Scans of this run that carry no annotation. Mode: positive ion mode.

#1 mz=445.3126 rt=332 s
85.028 | 61; 96.089 | 83; 98.985 | 67; 118.920 | 56; 173.051 | 88; 215.108 | 69; 262.896 | 75; 306.115 | 56; 358.902 | 64; 376.120 | 120; 378.871 | 61; 381.358 | 56; 394.119 | 61; 397.184 | 56; 404.056 | 59; 421.933 | 80; 435.732 | 85; 445.314 | 999

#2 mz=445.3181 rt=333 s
92.059 | 87; 183.118 | 54; 194.949 | 59; 203.109 | 54; 253.199 | 54; 266.962 | 67; 271.145 | 69; 311.912 | 64; 325.077 | 95; 341.174 | 59; 365.869 | 131; 383.864 | 62; 402.042 | 64; 424.663 | 67; 434.167 | 77; 435.273 | 77; 438.191 | 67; 445.313 | 999

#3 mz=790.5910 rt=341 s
93.064 | 252; 117.083 | 224; 121.055 | 224; 125.023 | 224; 151.014 | 280; 176.126 | 224; 194.871 | 224; 290.026 | 271; 363.798 | 224; 371.166 | 383; 463.168 | 252; 611.262 | 233; 707.866 | 252; 720.501 | 261; 731.412 | 299; 777.469 | 243; 788.287 | 243; 790.603 | 999

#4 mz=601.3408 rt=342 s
116.999 | 88; 155.010 | 152; 202.970 | 111; 230.043 | 132; 280.027 | 120; 285.270 | 82; 341.304 | 999; 342.303 | 152; 357.277 | 100; 421.270 | 97; 450.098 | 88; 452.993 | 85; 506.616 | 126; 534.179 | 82; 539.263 | 114; 553.427 | 103; 565.318 | 278; 583.324 | 155

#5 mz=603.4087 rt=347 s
85.104 | 71; 136.084 | 104; 155.010 | 84; 173.031 | 92; 322.049 | 71; 341.306 | 999; 342.313 | 71; 366.792 | 112; 539.269 | 180; 546.361 | 71; 548.985 | 84; 557.275 | 84; 559.284 | 109; 565.326 | 155; 570.005 | 97; 573.918 | 74; 583.330 | 92; 603.411 | 305

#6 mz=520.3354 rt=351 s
104.105 | 204; 109.097 | 83; 124.998 | 107; 184.028 | 61; 184.075 | 999; 185.076 | 138; 300.108 | 72; 320.920 | 69; 336.889 | 69; 337.230 | 74; 380.245 | 99; 434.201 | 63; 456.881 | 94; 483.468 | 63; 489.044 | 66; 517.325 | 66; 518.201 | 80; 520.339 | 746

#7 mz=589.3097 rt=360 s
180.103 | 506; 181.108 | 105; 197.108 | 80; 198.123 | 92; 207.031 | 75; 214.088 | 92; 271.142 | 120; 297.128 | 102; 299.139 | 999; 300.147 | 112; 301.095 | 85; 301.157 | 593; 302.163 | 132; 303.169 | 374; 304.191 | 80; 305.181 | 77; 464.222 | 199; 587.414 | 80

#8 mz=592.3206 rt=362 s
85.029 | 85; 180.105 | 250; 225.104 | 118; 261.945 | 100; 291.172 | 106; 299.142 | 477; 301.156 | 999; 302.165 | 271; 303.169 | 410; 304.172 | 94; 309.200 | 85; 451.055 | 106; 465.229 | 133; 467.238 | 85; 481.997 | 88; 569.750 | 88; 589.295 | 203; 590.310 | 103

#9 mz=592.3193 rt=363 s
121.102 | 90; 180.100 | 435; 196.111 | 109; 214.151 | 95; 269.135 | 101; 271.151 | 126; 273.156 | 126; 274.173 | 115; 284.090 | 101; 291.121 | 104; 299.141 | 693; 300.131 | 281; 301.156 | 999; 302.161 | 359; 303.171 | 412; 343.164 | 166; 466.271 | 109; 589.273 | 132

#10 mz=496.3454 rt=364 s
99.045 | 45; 104.082 | 51; 104.106 | 185; 124.967 | 46; 124.995 | 66; 138.048 | 54; 184.074 | 986; 185.076 | 93; 220.939 | 50; 232.861 | 43; 258.112 | 61; 310.166 | 46; 342.191 | 45; 353.308 | 56; 355.210 | 46; 419.267 | 45; 478.328 | 56; 496.340 | 999

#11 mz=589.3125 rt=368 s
96.084 | 73; 135.120 | 52; 180.105 | 341; 256.128 | 54; 271.142 | 63; 299.140 | 999; 300.142 | 248; 301.152 | 447; 303.170 | 331; 313.268 | 88; 326.314 | 54; 343.165 | 59; 464.213 | 186; 466.225 | 63; 518.319 | 136; 580.865 | 54; 587.311 | 64; 589.308 | 184

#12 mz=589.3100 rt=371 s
104.105 | 97; 180.104 | 437; 211.125 | 126; 239.120 | 143; 257.067 | 90; 267.115 | 75; 299.142 | 999; 300.146 | 274; 301.156 | 284; 302.159 | 75; 303.173 | 686; 326.657 | 99; 344.178 | 85; 368.170 | 78; 368.927 | 82; 466.238 | 78; 501.755 | 82; 589.311 | 170

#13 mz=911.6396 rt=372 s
140.992 | 63; 198.972 | 71; 337.857 | 63; 411.678 | 79; 481.155 | 65; 505.218 | 68; 551.001 | 68; 567.339 | 65; 579.299 | 71; 583.460 | 90; 600.288 | 71; 612.250 | 71; 637.628 | 65; 647.031 | 74; 705.421 | 109; 758.536 | 71; 908.795 | 74; 911.629 | 999

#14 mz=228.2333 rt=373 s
74.975 | 51; 84.958 | 59; 100.074 | 74; 181.951 | 62; 186.987 | 65; 228.231 | 999

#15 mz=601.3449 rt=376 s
95.088 | 87; 98.984 | 80; 138.027 | 93; 211.150 | 93; 235.989 | 84; 241.134 | 87; 313.164 | 93; 316.987 | 133; 338.278 | 80; 339.288 | 201; 341.308 | 999; 342.306 | 449; 343.309 | 96; 372.073 | 80; 456.294 | 87; 539.066 | 96; 583.331 | 198; 584.333 | 114

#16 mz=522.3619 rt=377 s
98.985 | 113; 104.092 | 106; 104.107 | 315; 125.001 | 222; 181.124 | 93; 184.072 | 999; 238.910 | 93; 246.980 | 103; 319.234 | 110; 339.291 | 93; 341.305 | 196; 354.301 | 156; 419.247 | 113; 452.024 | 126; 463.284 | 139; 519.319 | 149; 520.343 | 136; 522.360 | 780

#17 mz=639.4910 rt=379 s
183.113 | 20; 299.677 | 21; 321.214 | 157; 337.110 | 49; 339.222 | 999; 340.226 | 204; 341.221 | 35; 343.203 | 20; 343.247 | 33; 345.239 | 33; 353.068 | 25; 357.233 | 852; 358.239 | 146; 359.243 | 22; 375.203 | 20; 375.244 | 384; 376.241 | 79; 639.490 | 657

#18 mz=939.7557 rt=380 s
321.210 | 122; 339.224 | 414; 340.226 | 107; 341.228 | 27; 345.237 | 122; 357.232 | 382; 358.237 | 118; 375.242 | 233; 376.249 | 52; 639.373 | 27; 639.489 | 999; 640.494 | 354; 641.497 | 77; 643.483 | 27; 645.505 | 23

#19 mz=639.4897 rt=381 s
165.083 | 107; 194.118 | 83; 196.000 | 63; 220.989 | 66; 277.937 | 63; 321.215 | 80; 337.077 | 135; 337.112 | 85; 339.222 | 550; 340.227 | 165; 342.207 | 69; 357.230 | 999; 358.241 | 217; 375.244 | 427; 391.017 | 66; 507.260 | 69; 548.179 | 83; 639.485 | 603

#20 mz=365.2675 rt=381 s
99.118 | 23; 105.038 | 27; 123.044 | 28; 144.958 | 23; 226.924 | 24; 265.150 | 27; 273.218 | 23; 285.248 | 42; 309.032 | 23; 312.266 | 23; 313.865 | 39; 333.720 | 23; 343.103 | 21; 349.294 | 21; 359.266 | 41; 361.264 | 21; 363.291 | 23; 365.270 | 999

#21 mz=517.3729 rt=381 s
111.083 | 71; 184.072 | 186; 193.001 | 45; 198.071 | 76; 221.961 | 42; 283.178 | 40; 293.712 | 73; 325.113 | 45; 348.360 | 49; 388.782 | 49; 436.154 | 42; 457.089 | 71; 457.144 | 43; 459.258 | 92; 460.250 | 42; 497.328 | 40; 515.342 | 42; 517.370 | 999

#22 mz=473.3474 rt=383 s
85.024 | 42; 95.085 | 44; 117.092 | 44; 129.074 | 50; 132.006 | 50; 155.016 | 68; 165.086 | 46; 177.121 | 60; 180.039 | 42; 219.031 | 46; 263.937 | 46; 298.283 | 46; 299.256 | 102; 393.194 | 54; 402.217 | 44; 413.323 | 62; 471.179 | 70; 473.344 | 999

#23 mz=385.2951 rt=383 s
138.022 | 84; 153.060 | 118; 167.021 | 70; 173.134 | 98; 179.024 | 70; 200.957 | 70; 201.165 | 76; 204.022 | 120; 227.089 | 84; 338.320 | 67; 339.230 | 67; 345.244 | 78; 345.285 | 106; 357.226 | 67; 358.039 | 78; 368.326 | 92; 383.314 | 73; 385.290 | 999

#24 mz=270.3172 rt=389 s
85.034 | 49; 131.003 | 49; 136.935 | 56; 140.990 | 49; 147.082 | 98; 150.019 | 70; 177.017 | 61; 193.115 | 75; 198.111 | 58; 231.161 | 75; 234.075 | 42; 235.126 | 51; 237.105 | 58; 239.061 | 54; 249.015 | 51; 259.092 | 49; 270.318 | 999

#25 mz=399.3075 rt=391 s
80.947 | 210; 85.027 | 999; 86.033 | 168; 97.027 | 154; 97.099 | 210; 117.960 | 161; 138.010 | 196; 140.033 | 175; 163.075 | 154; 256.211 | 147; 275.094 | 175; 287.206 | 168; 315.188 | 147; 341.270 | 133; 343.216 | 286; 371.259 | 154; 373.969 | 182; 397.391 | 189

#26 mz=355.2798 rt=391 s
93.039 | 881; 95.087 | 676; 101.953 | 764; 117.077 | 558; 131.089 | 734; 135.126 | 764; 158.926 | 734; 193.130 | 764; 211.014 | 999; 211.090 | 734; 220.929 | 910; 306.891 | 617; 325.918 | 646; 328.118 | 529; 331.297 | 764; 332.298 | 676; 351.273 | 529; 353.268 | 969

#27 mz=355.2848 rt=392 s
78.003 | 61; 90.057 | 65; 115.007 | 58; 117.070 | 92; 121.068 | 58; 128.986 | 58; 208.929 | 63; 220.939 | 79; 234.885 | 61; 235.129 | 63; 264.261 | 63; 285.178 | 58; 310.960 | 56; 331.305 | 108; 335.132 | 108; 338.393 | 83; 353.271 | 70; 355.283 | 999

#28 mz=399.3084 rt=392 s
85.028 | 106; 164.926 | 63; 177.053 | 93; 191.963 | 65; 192.935 | 60; 204.005 | 79; 212.985 | 60; 265.208 | 93; 267.068 | 79; 317.187 | 63; 337.109 | 84; 342.221 | 73; 357.250 | 71; 359.162 | 65; 377.006 | 65; 382.403 | 71; 397.723 | 71; 399.305 | 999

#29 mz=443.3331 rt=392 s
123.938 | 48; 129.073 | 51; 129.139 | 67; 165.091 | 203; 174.071 | 78; 211.938 | 51; 229.059 | 55; 277.148 | 55; 319.194 | 92; 372.179 | 72; 401.247 | 51; 403.367 | 92; 408.684 | 48; 429.340 | 51; 437.232 | 48; 441.246 | 55; 441.328 | 58; 443.334 | 999

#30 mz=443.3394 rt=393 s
111.115 | 52; 122.029 | 42; 155.010 | 81; 165.091 | 189; 193.120 | 46; 213.003 | 54; 247.125 | 44; 253.935 | 46; 254.978 | 49; 309.041 | 72; 311.199 | 42; 348.110 | 47; 365.680 | 44; 395.813 | 46; 401.992 | 65; 422.823 | 55; 441.318 | 93; 443.339 | 999

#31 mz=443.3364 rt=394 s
84.081 | 87; 131.086 | 108; 149.084 | 69; 161.042 | 81; 165.095 | 72; 251.086 | 69; 312.073 | 99; 330.801 | 99; 333.180 | 78; 355.187 | 78; 381.321 | 84; 399.811 | 108; 401.057 | 81; 405.266 | 69; 410.364 | 99; 421.945 | 69; 441.255 | 90; 443.337 | 999

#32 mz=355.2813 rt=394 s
79.014 | 55; 125.039 | 95; 140.007 | 66; 169.869 | 49; 265.182 | 53; 270.868 | 62; 297.072 | 82; 313.275 | 66; 331.043 | 69; 331.301 | 108; 332.324 | 108; 339.223 | 42; 339.330 | 51; 353.190 | 44; 355.284 | 999

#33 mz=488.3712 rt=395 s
80.945 | 167; 96.089 | 124; 107.085 | 140; 136.011 | 124; 153.129 | 167; 174.090 | 162; 179.067 | 130; 186.014 | 130; 209.119 | 135; 286.185 | 140; 295.175 | 157; 333.650 | 151; 393.137 | 151; 439.126 | 130; 443.149 | 130; 445.255 | 167; 446.799 | 151; 488.370 | 999

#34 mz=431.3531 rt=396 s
83.081 | 161; 87.102 | 105; 111.084 | 88; 123.078 | 82; 151.077 | 999; 152.078 | 117; 153.076 | 76; 175.118 | 76; 179.107 | 97; 189.132 | 70; 205.127 | 193; 217.126 | 111; 221.115 | 310; 243.124 | 73; 293.294 | 114; 386.368 | 105; 414.299 | 97; 431.356 | 847

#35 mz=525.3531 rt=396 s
88.040 | 245; 104.109 | 210; 106.051 | 428; 124.996 | 152; 155.015 | 174; 184.073 | 518; 186.125 | 227; 233.174 | 277; 321.176 | 134; 341.305 | 740; 342.311 | 205; 421.271 | 170; 509.416 | 379; 514.548 | 143; 522.366 | 272; 522.772 | 147; 523.349 | 161; 525.348 | 999

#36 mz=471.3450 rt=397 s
80.023 | 97; 172.035 | 81; 219.925 | 88; 257.106 | 88; 271.086 | 123; 293.002 | 94; 299.259 | 91; 309.015 | 78; 313.193 | 88; 337.182 | 84; 383.061 | 84; 389.998 | 165; 397.887 | 91; 426.308 | 117; 436.235 | 78; 468.316 | 88; 468.349 | 136; 471.350 | 999

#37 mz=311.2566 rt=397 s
119.081 | 80; 145.929 | 47; 149.061 | 77; 270.262 | 83; 293.205 | 53; 296.325 | 71; 309.130 | 53; 309.329 | 53; 311.256 | 999

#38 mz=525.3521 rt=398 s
89.058 | 184; 98.973 | 135; 100.084 | 108; 106.050 | 118; 126.009 | 118; 155.010 | 111; 184.073 | 236; 270.320 | 121; 297.006 | 121; 341.228 | 104; 341.306 | 572; 342.292 | 125; 351.359 | 104; 369.320 | 111; 433.219 | 132; 463.222 | 125; 509.384 | 111; 525.357 | 999

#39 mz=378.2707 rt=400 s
85.104 | 115; 89.063 | 144; 114.024 | 141; 121.065 | 72; 126.056 | 79; 149.132 | 79; 177.111 | 87; 195.118 | 79; 203.035 | 108; 255.778 | 101; 289.154 | 130; 358.255 | 72; 359.217 | 72; 362.162 | 76; 363.304 | 90; 367.671 | 112; 376.206 | 112; 378.270 | 999

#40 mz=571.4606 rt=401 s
89.060 | 244; 125.061 | 142; 149.112 | 165; 174.077 | 216; 177.109 | 352; 300.291 | 148; 313.276 | 233; 371.227 | 999; 372.238 | 295; 380.671 | 142; 419.836 | 210; 433.275 | 142; 478.760 | 216; 528.002 | 159; 541.145 | 148; 556.311 | 165; 568.433 | 148; 571.462 | 398

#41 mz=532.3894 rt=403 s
117.068 | 62; 211.267 | 80; 219.969 | 54; 256.018 | 65; 256.827 | 65; 273.106 | 57; 280.944 | 62; 337.209 | 67; 337.284 | 80; 358.262 | 86; 389.300 | 67; 394.250 | 60; 469.851 | 65; 488.044 | 62; 488.298 | 62; 510.750 | 99; 521.854 | 57; 532.393 | 999

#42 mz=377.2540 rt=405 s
79.921 | 419; 80.946 | 408; 95.087 | 311; 121.066 | 247; 133.088 | 999; 151.091 | 236; 194.103 | 236; 195.126 | 977; 216.964 | 301; 297.103 | 279; 304.285 | 258; 314.187 | 269; 322.326 | 279; 335.194 | 258; 341.169 | 354; 343.214 | 236; 361.021 | 376; 367.059 | 344

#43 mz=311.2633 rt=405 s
82.951 | 659; 105.112 | 419; 145.067 | 460; 146.964 | 419; 149.139 | 979; 154.933 | 599; 191.183 | 419; 198.869 | 739; 199.862 | 999; 211.014 | 539; 243.115 | 759; 245.049 | 519; 270.252 | 519; 270.276 | 439; 270.323 | 939; 286.113 | 400; 291.194 | 500; 309.295 | 519

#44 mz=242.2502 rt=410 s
80.948 | 89; 85.104 | 75; 215.098 | 64; 242.247 | 999

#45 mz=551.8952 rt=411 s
89.062 | 583; 104.105 | 520; 117.091 | 874; 170.032 | 541; 175.138 | 520; 184.075 | 583; 215.136 | 770; 228.984 | 458; 293.218 | 479; 302.226 | 999; 302.713 | 583; 380.943 | 479; 395.295 | 749; 415.894 | 458; 457.506 | 666; 502.552 | 624; 535.340 | 833; 549.037 | 937

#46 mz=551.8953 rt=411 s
117.092 | 999; 121.029 | 303; 133.024 | 405; 157.056 | 341; 184.074 | 860; 186.117 | 354; 209.061 | 303; 253.170 | 341; 298.354 | 329; 301.154 | 430; 360.766 | 632; 391.073 | 329; 395.250 | 303; 443.224 | 354; 495.857 | 354; 508.042 | 354; 529.008 | 455; 543.375 | 417

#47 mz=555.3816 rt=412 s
86.098 | 310; 106.970 | 493; 117.092 | 408; 165.060 | 394; 184.079 | 914; 193.122 | 352; 222.881 | 380; 235.979 | 366; 243.217 | 478; 287.143 | 521; 333.206 | 619; 343.419 | 324; 369.341 | 394; 456.247 | 310; 534.334 | 324; 552.404 | 999; 553.199 | 450; 553.379 | 352

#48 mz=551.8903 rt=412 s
117.093 | 999; 121.029 | 470; 151.118 | 666; 155.010 | 490; 173.019 | 509; 186.124 | 548; 237.115 | 587; 270.334 | 509; 282.984 | 587; 310.193 | 490; 325.204 | 685; 359.314 | 509; 413.788 | 587; 430.188 | 607; 495.487 | 509; 518.438 | 607; 536.197 | 490; 543.969 | 705

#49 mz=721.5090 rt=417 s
151.149 | 75; 158.083 | 72; 181.089 | 94; 184.072 | 303; 197.150 | 68; 210.176 | 65; 268.112 | 72; 287.909 | 78; 299.123 | 78; 313.008 | 65; 320.086 | 81; 475.965 | 72; 519.279 | 88; 577.532 | 94; 635.998 | 75; 673.183 | 98; 678.021 | 114; 721.514 | 999

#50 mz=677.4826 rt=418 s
133.083 | 82; 184.072 | 238; 184.094 | 79; 190.024 | 56; 326.132 | 56; 326.309 | 59; 537.499 | 341; 538.490 | 169; 538.520 | 282; 539.522 | 140; 576.046 | 56; 577.638 | 56; 584.986 | 54; 612.176 | 54; 656.510 | 56; 665.095 | 77; 675.504 | 71; 677.484 | 999

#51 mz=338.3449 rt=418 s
76.040 | 175; 84.090 | 158; 119.081 | 241; 142.129 | 291; 156.175 | 183; 199.097 | 175; 284.305 | 191; 297.155 | 233; 317.140 | 216; 319.167 | 183; 321.066 | 216; 322.322 | 166; 338.346 | 999

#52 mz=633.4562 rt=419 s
118.080 | 50; 151.075 | 45; 164.921 | 62; 174.139 | 78; 211.042 | 50; 230.068 | 62; 265.280 | 58; 367.166 | 52; 437.237 | 54; 449.211 | 54; 456.263 | 58; 476.735 | 87; 489.156 | 54; 494.484 | 72; 499.405 | 45; 585.389 | 47; 593.956 | 54; 633.460 | 999

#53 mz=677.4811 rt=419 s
133.089 | 56; 153.105 | 54; 161.137 | 54; 185.077 | 63; 190.094 | 70; 439.672 | 54; 465.353 | 94; 475.049 | 58; 475.259 | 54; 485.285 | 54; 532.736 | 67; 538.462 | 72; 538.527 | 234; 539.334 | 61; 606.635 | 67; 639.295 | 76; 675.543 | 117; 677.482 | 999

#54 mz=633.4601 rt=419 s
120.081 | 39; 128.956 | 42; 201.130 | 42; 215.051 | 42; 251.088 | 42; 321.916 | 49; 335.975 | 46; 346.896 | 39; 351.225 | 58; 373.233 | 40; 381.073 | 60; 437.231 | 68; 494.506 | 39; 495.502 | 131; 589.339 | 42; 600.618 | 40; 631.544 | 53; 633.456 | 999

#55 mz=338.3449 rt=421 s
83.087 | 616; 97.092 | 244; 99.116 | 186; 109.027 | 290; 141.089 | 221; 169.065 | 349; 203.020 | 290; 207.100 | 244; 207.184 | 221; 210.087 | 256; 212.205 | 256; 234.910 | 267; 311.186 | 221; 338.342 | 999

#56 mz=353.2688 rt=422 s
85.046 | 32; 99.065 | 34; 131.093 | 39; 167.090 | 39; 184.076 | 69; 239.119 | 41; 245.164 | 44; 265.255 | 49; 295.160 | 39; 314.296 | 55; 331.299 | 55; 332.314 | 37; 338.358 | 51; 349.737 | 37; 351.232 | 34; 351.261 | 58; 351.297 | 45; 353.269 | 999

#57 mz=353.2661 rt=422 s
180.082 | 33; 184.068 | 61; 216.170 | 51; 220.933 | 28; 230.141 | 36; 254.254 | 29; 297.338 | 28; 313.281 | 50; 329.018 | 41; 331.265 | 58; 331.308 | 107; 332.302 | 32; 335.946 | 28; 336.336 | 35; 349.321 | 33; 351.176 | 35; 351.313 | 42; 353.268 | 999

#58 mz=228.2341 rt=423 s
84.088 | 49; 90.975 | 152; 109.100 | 43; 124.089 | 53; 147.120 | 49; 149.014 | 77; 169.037 | 51; 176.931 | 45; 187.129 | 43; 195.134 | 66; 213.168 | 58; 214.119 | 49; 228.232 | 999

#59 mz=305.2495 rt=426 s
91.053 | 75; 93.072 | 68; 95.088 | 70; 105.071 | 67; 121.103 | 106; 147.119 | 65; 153.091 | 128; 193.116 | 78; 203.150 | 75; 207.139 | 120; 221.158 | 140; 235.174 | 102; 245.228 | 67; 269.228 | 84; 270.235 | 120; 287.246 | 143; 288.238 | 151; 305.250 | 999

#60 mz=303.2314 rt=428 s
149.019 | 80; 167.110 | 60; 213.100 | 74; 237.953 | 74; 258.133 | 87; 276.157 | 70; 301.144 | 53; 303.228 | 999

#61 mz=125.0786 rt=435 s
83.054 | 789; 84.057 | 868; 84.962 | 999; 112.038 | 893

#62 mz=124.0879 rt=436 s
107.065 | 40; 124.088 | 999

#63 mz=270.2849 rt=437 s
90.975 | 276; 130.125 | 234; 163.150 | 223; 177.166 | 393; 207.087 | 276; 213.102 | 223; 233.227 | 999; 251.233 | 213

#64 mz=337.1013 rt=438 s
95.085 | 50; 114.087 | 73; 136.929 | 71; 157.012 | 47; 165.095 | 90; 170.153 | 40; 183.121 | 38; 249.193 | 45; 315.682 | 57; 335.187 | 57; 335.258 | 45; 337.106 | 999

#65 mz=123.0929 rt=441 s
83.062 | 175; 123.094 | 999

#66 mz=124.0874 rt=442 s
115.964 | 31; 124.087 | 999

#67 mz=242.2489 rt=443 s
84.082 | 67; 85.097 | 81; 158.967 | 74; 242.252 | 999

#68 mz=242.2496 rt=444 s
84.081 | 182; 101.948 | 54; 114.979 | 54; 163.149 | 63; 173.984 | 51; 200.087 | 80; 225.250 | 60; 242.251 | 999

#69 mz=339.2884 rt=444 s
98.103 | 82; 99.118 | 72; 125.125 | 102; 137.101 | 54; 141.156 | 69; 149.130 | 54; 179.078 | 74; 181.161 | 77; 187.193 | 56; 209.199 | 105; 223.208 | 54; 242.853 | 54; 300.336 | 66; 321.183 | 72; 336.249 | 59; 337.033 | 59; 337.109 | 999; 339.287 | 833

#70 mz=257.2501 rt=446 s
75.044 | 60; 81.070 | 75; 85.066 | 62; 88.037 | 54; 95.086 | 52; 103.076 | 125; 107.068 | 58; 109.103 | 131; 117.094 | 65; 121.103 | 52; 129.095 | 48; 149.116 | 56; 162.114 | 69; 163.110 | 73; 189.135 | 50; 197.194 | 48; 217.121 | 71; 257.249 | 999

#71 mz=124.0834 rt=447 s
83.064 | 49; 115.967 | 35; 124.087 | 999

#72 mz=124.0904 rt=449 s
83.062 | 133; 124.088 | 999

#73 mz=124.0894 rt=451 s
115.968 | 20; 124.088 | 999

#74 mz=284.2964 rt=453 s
82.943 | 88; 109.098 | 94; 111.080 | 140; 118.034 | 91; 125.104 | 130; 129.093 | 111; 149.130 | 172; 163.156 | 114; 166.170 | 98; 191.114 | 88; 191.189 | 140; 216.925 | 127; 221.088 | 117; 247.240 | 172; 249.135 | 91; 257.869 | 88; 265.262 | 120; 284.298 | 999

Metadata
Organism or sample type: Homo sapiens
Mass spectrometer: impact
Sample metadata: method: C18 reverse phase, ESI positive, Maxis Impact HD; material: feces; extract: ethanol-water (9:1); clinical group: healthy; time: day 12
Project: Malawi Legume Study
